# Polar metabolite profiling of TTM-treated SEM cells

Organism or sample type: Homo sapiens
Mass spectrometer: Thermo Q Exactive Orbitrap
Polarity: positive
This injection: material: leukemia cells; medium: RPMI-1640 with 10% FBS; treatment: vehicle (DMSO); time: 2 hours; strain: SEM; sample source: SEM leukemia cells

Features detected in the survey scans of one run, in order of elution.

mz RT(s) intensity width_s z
226.159 238 1.2e5 23 -
143.099 238 1.0e5 13 -
314.087 239 3.7e5 29 -
143.095 239 2.5e5 15 -
228.098 239 2.1e5 15 -
241.100 239 2.0e5 17 -
166.098 239 1.7e5 54 -
832.587 239 1.5e5 11 -
193.002 239 1.2e5 9 -
301.103 239 1.2e5 11 -
680.481 239 1.1e5 18 -
199.181 239 1.1e5 28 -
174.073 239 9.9e4 10 -
101.071 239 9.0e4 11 -
238.092 240 1.8e5 17 -
769.558 240 1.4e5 31 -
293.196 240 1.3e5 22 -
202.072 241 4.8e5 25 -
176.092 241 4.4e5 28 -
136.062 241 1.8e5 15 -
207.077 241 1.3e5 17 -
94.053 241 1.2e5 7 -
703.547 241 9.1e4 8 -
200.092 242 7.6e5 47 -
869.947 242 4.4e5 98 -
221.060 242 3.2e5 14 -
226.119 242 1.8e5 52 -
108.064 242 1.7e5 20 -
776.560 242 1.3e5 13 -
755.578 242 1.2e5 7 -
130.050 243 2.4e5 26 -
143.071 243 2.1e5 14 -
210.134 243 2.0e5 11 -
169.061 243 1.9e5 29 -
143.091 244 2.8e5 15 -
493.981 244 1.8e5 55 -
96.045 244 1.2e5 17 -
156.150 244 1.1e5 15 -
87.092 244 9.8e4 10 -
443.042 244 9.8e4 10 -
